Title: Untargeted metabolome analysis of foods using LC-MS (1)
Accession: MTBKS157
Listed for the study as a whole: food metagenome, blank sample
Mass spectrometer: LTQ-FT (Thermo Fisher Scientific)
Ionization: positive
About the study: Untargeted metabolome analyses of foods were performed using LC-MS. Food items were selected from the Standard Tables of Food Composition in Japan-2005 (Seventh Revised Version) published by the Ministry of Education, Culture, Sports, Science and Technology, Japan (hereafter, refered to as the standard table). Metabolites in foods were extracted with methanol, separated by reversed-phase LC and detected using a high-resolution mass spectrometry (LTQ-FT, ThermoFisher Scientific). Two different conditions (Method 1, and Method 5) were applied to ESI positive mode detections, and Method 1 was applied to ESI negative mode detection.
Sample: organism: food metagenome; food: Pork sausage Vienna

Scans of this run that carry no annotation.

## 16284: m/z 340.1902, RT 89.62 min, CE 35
111.9992 <0.30> / 131.0224 <0.04> / 135.0108 <0.04> / 137.9644 <0.05> / 160.9337 <0.24> / 164.1828 <0.03> / 169.1375 <0.04> / 174.9995 <0.04> / 178.0658 <0.07> / 179.0975 <0.41> / 185.0562 <0.04> / 187.1631 <0.06> / 197.1463 <0.17> / 207.0688 <0.03> / 213.1163 <0.11> / 218.2366 <0.23> / 225.0935 <0.04> / 227.0421 <1.00> / 229.1774 <0.07> / 237.1660 <0.14> / 255.1727 <0.99> / 257.1487 <0.06>

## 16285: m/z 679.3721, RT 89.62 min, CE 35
255.1756 <0.02> / 340.2337 <1.00>

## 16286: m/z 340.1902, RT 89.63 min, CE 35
111.9291 <0.36> / 112.9173 <0.09> / 131.0222 <0.07> / 161.0888 <0.24> / 162.0454 <0.14> / 178.0824 <0.07> / 179.0454 <0.48> / 180.1548 <0.24> / 187.1572 <0.09> / 197.1176 <0.10> / 198.0566 <0.06> / 218.1512 <0.16> / 219.2035 <0.13> / 225.1201 <0.07> / 227.0921 <1.00> / 228.1461 <0.82> / 230.1404 <0.06> / 237.2446 <0.09> / 238.1520 <0.13> / 255.1140 <0.92> / 256.1744 <0.96> / 323.2770 <0.35>

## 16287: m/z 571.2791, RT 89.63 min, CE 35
166.0789 <0.31> / 183.9449 <0.02> / 192.1722 <0.02> / 201.0115 <0.01> / 286.2407 <0.03> / 338.2676 <0.02> / 401.2469 <0.04> / 458.1653 <0.02> / 468.3879 <0.02> / 485.5159 <0.26> / 486.1444 <1.00> / 552.4674 <0.02> / 553.5178 <0.02>

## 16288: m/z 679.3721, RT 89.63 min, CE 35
340.2369 <1.00> / 341.2514 <0.48> / 381.2932 <0.01> / 394.1812 <0.02> / 424.0482 <0.01> / 542.2939 <0.02> / 596.2487 <0.01> / 613.5749 <0.01> / 631.7592 <0.01> / 633.2838 <0.01> / 661.9516 <0.05>

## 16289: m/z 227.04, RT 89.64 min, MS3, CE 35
104.9228 <0.02> / 135.0697 <0.01> / 161.1115 <0.03> / 167.3143 <0.02> / 169.1573 <0.22> / 171.2355 <0.01> / 172.9953 <0.06> / 178.9638 <0.04> / 182.1362 <0.02> / 185.0707 <0.27> / 186.0888 <0.04> / 197.0458 <1.00> / 199.0473 <0.21>

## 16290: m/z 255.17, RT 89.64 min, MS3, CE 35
160.8944 <0.03> / 169.0426 <0.07> / 173.0269 <0.06> / 174.9330 <0.01> / 178.8607 <0.05> / 185.0904 <0.07> / 187.0685 <0.03> / 197.0894 <0.20> / 198.9528 <0.12> / 207.1159 <0.48> / 211.2590 <0.12> / 213.2097 <0.20> / 221.2060 <0.01> / 222.0101 <0.01> / 223.1852 <0.02> / 225.0926 <0.28> / 227.1241 <1.00> / 237.1582 <0.59>

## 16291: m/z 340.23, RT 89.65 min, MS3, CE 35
112.0249 <0.23> / 130.9823 <0.05> / 133.0253 <0.04> / 138.0315 <0.05> / 160.9138 <0.18> / 164.1257 <0.03> / 178.3094 <0.06> / 179.1664 <0.36> / 185.1388 <0.05> / 187.0476 <0.04> / 197.1488 <0.13> / 199.0971 <0.05> / 207.0186 <0.03> / 213.0254 <0.12> / 218.1986 <0.19> / 224.9376 <0.05> / 227.0863 <0.97> / 229.1656 <0.05> / 237.0941 <0.04> / 255.1641 <1.00> / 257.1007 <0.05> / 298.2126 <0.04>

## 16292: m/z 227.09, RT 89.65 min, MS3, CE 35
105.0054 <0.04> / 140.9275 <0.02> / 149.1877 <0.01> / 158.7193 <0.01> / 168.3120 <0.02> / 169.0836 <0.18> / 172.9736 <0.04> / 181.1343 <0.02> / 182.2247 <0.01> / 184.9811 <0.21> / 186.0419 <0.03> / 197.0682 <1.00> / 198.2294 <0.04> / 199.0289 <0.15> / 208.9201 <0.08> / 212.0961 <0.02>

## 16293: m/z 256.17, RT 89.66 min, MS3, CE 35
75.5568 <0.02> / 78.9402 <0.03> / 133.0374 <0.03> / 169.0630 <0.08> / 170.0164 <0.08> / 174.0341 <0.05> / 178.3558 <0.02> / 186.1118 <0.02> / 190.0677 <0.04> / 198.0806 <0.11> / 199.0026 <0.09> / 200.2234 <0.13> / 208.0636 <0.19> / 212.0206 <0.03> / 213.1933 <0.19> / 214.0023 <0.19> / 222.9627 <0.10> / 226.0191 <0.25> / 227.0536 <0.04> / 228.1319 <0.68> / 238.1016 <1.00>

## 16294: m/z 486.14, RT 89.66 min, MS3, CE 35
165.8922 <1.00> / 191.9997 <0.04> / 221.1734 <0.02> / 270.3624 <0.03> / 286.4317 <0.05> / 296.3903 <0.02> / 300.2232 <0.02> / 312.2775 <0.06> / 319.2210 <0.15> / 336.2120 <0.06> / 338.2134 <0.04> / 341.5195 <0.03> / 355.3778 <0.03> / 364.3970 <0.07> / 373.3602 <0.19> / 391.7699 <0.05> / 401.1795 <0.91> / 442.4980 <0.03> / 444.2803 <0.02> / 457.9802 <0.04> / 458.5957 <0.07> / 468.2874 <0.36>

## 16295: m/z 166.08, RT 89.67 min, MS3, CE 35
68.9028 <0.07> / 98.0774 <0.08> / 109.8682 <1.00> / 123.9621 <0.01>

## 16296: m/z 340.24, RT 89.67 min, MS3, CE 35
105.5320 <0.08> / 111.8945 <0.57> / 131.1004 <0.08> / 140.3488 <0.22> / 160.9254 <0.27> / 164.2500 <0.11> / 173.0461 <0.04> / 177.1237 <0.08> / 178.0313 <0.04> / 179.2059 <0.45> / 185.0237 <0.26> / 186.9360 <0.20> / 192.0593 <0.04> / 209.0286 <0.06> / 212.8023 <0.05> / 227.2538 <0.93> / 228.1357 <0.05> / 237.1768 <0.22> / 255.0623 <1.00> / 257.0965 <0.08> / 310.4218 <0.08>

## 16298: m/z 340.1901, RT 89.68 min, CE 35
111.9457 <0.24> / 131.0050 <0.04> / 135.0238 <0.02> / 138.0452 <0.06> / 148.9904 <0.04> / 161.0698 <0.14> / 175.1096 <0.02> / 179.0349 <0.43> / 185.0134 <0.02> / 187.0425 <0.07> / 197.1905 <0.10> / 199.0528 <0.03> / 207.0845 <0.02> / 211.0261 <0.02> / 213.1615 <0.13> / 218.1935 <0.18> / 224.9940 <0.09> / 227.0612 <1.00> / 229.1630 <0.08> / 236.9821 <0.10> / 255.1733 <0.98> / 257.1037 <0.07>

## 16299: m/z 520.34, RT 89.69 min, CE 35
184.0706 <0.15> / 502.4907 <1.00>

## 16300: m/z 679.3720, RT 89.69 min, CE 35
340.2529 <1.00>

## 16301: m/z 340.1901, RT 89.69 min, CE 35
112.0279 <0.35> / 113.0161 <0.11> / 160.9976 <0.16> / 162.0972 <0.13> / 174.9985 <0.06> / 179.0791 <0.45> / 180.1347 <0.31> / 187.0076 <0.07> / 197.0444 <0.12> / 198.1645 <0.15> / 213.1783 <0.08> / 214.1192 <0.09> / 218.1126 <0.16> / 219.2480 <0.21> / 225.1288 <0.06> / 227.0912 <0.76> / 228.0978 <0.96> / 230.1623 <0.07> / 238.0362 <0.08> / 255.0881 <0.76> / 256.2015 <1.00> / 323.3631 <0.23>

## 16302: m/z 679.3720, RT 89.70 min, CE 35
255.1579 <0.02> / 256.1241 <0.02> / 340.2130 <1.00> / 341.2952 <0.72> / 446.5345 <0.01> / 595.1262 <0.01> / 604.2412 <0.02> / 661.3034 <0.01> / 662.5099 <0.01> / 670.7769 <0.03>

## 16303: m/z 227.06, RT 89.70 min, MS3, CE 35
134.9877 <0.03> / 141.1405 <0.01> / 161.0942 <0.08> / 167.2160 <0.02> / 169.0408 <0.30> / 173.0540 <0.03> / 182.3192 <0.04> / 185.0311 <0.20> / 185.9068 <0.02> / 197.0465 <1.00> / 199.0886 <0.08> / 211.9867 <0.02>

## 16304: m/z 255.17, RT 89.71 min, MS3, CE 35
96.2107 <0.04> / 148.8703 <0.03> / 169.0175 <0.10> / 179.1088 <0.02> / 184.9084 <0.08> / 187.1230 <0.02> / 188.8908 <0.04> / 197.0526 <0.31> / 199.0947 <0.18> / 207.1914 <0.27> / 208.9575 <0.02> / 210.9968 <0.06> / 213.0945 <0.10> / 221.8888 <0.01> / 225.0950 <0.36> / 227.1769 <1.00> / 237.0440 <0.96>

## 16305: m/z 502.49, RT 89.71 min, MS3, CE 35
307.2683 <0.01> / 443.3128 <1.00>

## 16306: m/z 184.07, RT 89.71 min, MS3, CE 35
56.1565 <0.08> / 70.8165 <0.02> / 85.4151 <0.04> / 86.0792 <1.00> / 125.0264 <0.37> / 166.3561 <0.06> / 179.9709 <0.03>

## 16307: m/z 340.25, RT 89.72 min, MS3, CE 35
111.9857 <0.26> / 130.9596 <0.06> / 137.9746 <0.09> / 151.1767 <0.03> / 153.9523 <0.02> / 161.0019 <0.15> / 169.0892 <0.04> / 174.9083 <0.06> / 178.4872 <0.09> / 179.1339 <0.47> / 187.0507 <0.06> / 196.9908 <0.11> / 199.0981 <0.05> / 213.1827 <0.04> / 218.1990 <0.19> / 225.0719 <0.06> / 227.1313 <1.00> / 229.2840 <0.08> / 237.1117 <0.13> / 255.1882 <0.98> / 298.2280 <0.04> / 310.1125 <0.04>

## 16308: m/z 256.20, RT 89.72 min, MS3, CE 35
95.9080 <0.03> / 162.2970 <0.01> / 170.2051 <0.13> / 174.0845 <0.13> / 187.0359 <0.03> / 189.7161 <0.02> / 196.1003 <0.04> / 198.1680 <0.15> / 199.2359 <0.03> / 200.1263 <0.28> / 208.1465 <0.17> / 212.1951 <0.24> / 214.0775 <0.28> / 223.0174 <0.17> / 226.0517 <0.27> / 228.0591 <1.00> / 230.0501 <0.01> / 238.1402 <0.94> / 240.9329 <0.03>

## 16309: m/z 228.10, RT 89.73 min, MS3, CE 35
135.7721 <0.01> / 162.1018 <0.02> / 169.0249 <0.07> / 170.1613 <0.24> / 179.1455 <0.02> / 185.0816 <0.04> / 186.1417 <0.46> / 186.9705 <0.04> / 196.8653 <0.02> / 198.0673 <1.00> / 199.2393 <0.09> / 200.1577 <0.19>

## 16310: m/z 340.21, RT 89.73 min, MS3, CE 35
104.9587 <0.04> / 111.9128 <0.15> / 131.1503 <0.10> / 134.9395 <0.07> / 138.1366 <0.09> / 150.9669 <0.05> / 159.1357 <0.05> / 161.0648 <0.14> / 179.1898 <0.32> / 187.5843 <0.07> / 197.0095 <0.14> / 199.0084 <0.06> / 209.3340 <0.05> / 213.0908 <0.17> / 218.1701 <0.11> / 224.9951 <0.06> / 227.1615 <1.00> / 237.1053 <0.21> / 255.1841 <0.48> / 272.1412 <0.08>

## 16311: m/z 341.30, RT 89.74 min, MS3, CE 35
111.9206 <0.22> / 137.7289 <0.12> / 161.2070 <0.14> / 170.1263 <0.16> / 174.9916 <0.17> / 179.0573 <0.10> / 180.0496 <0.12> / 185.1170 <0.03> / 197.9832 <0.09> / 200.0646 <0.14> / 207.8885 <0.03> / 218.9020 <0.21> / 224.7794 <0.03> / 227.0200 <0.42> / 228.0136 <1.00> / 237.0760 <0.07> / 238.2781 <0.16> / 255.5245 <0.33> / 256.1447 <0.73> / 299.4063 <0.03>

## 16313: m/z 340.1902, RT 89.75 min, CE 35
111.9628 <0.25> / 131.0243 <0.08> / 134.9045 <0.05> / 160.9109 <0.21> / 164.0688 <0.04> / 169.1888 <0.03> / 174.9922 <0.06> / 177.9889 <0.07> / 179.0153 <0.44> / 185.1808 <0.04> / 187.0014 <0.05> / 196.9901 <0.10> / 199.1301 <0.05> / 201.0464 <0.02> / 207.1387 <0.08> / 212.9476 <0.11> / 218.1683 <0.15> / 225.0638 <0.06> / 227.0581 <0.85> / 229.1704 <0.05> / 237.0812 <0.07> / 255.1682 <1.00>

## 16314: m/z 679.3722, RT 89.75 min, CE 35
340.2124 <1.00>

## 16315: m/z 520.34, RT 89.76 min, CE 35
184.0098 <0.14> / 502.4044 <1.00>
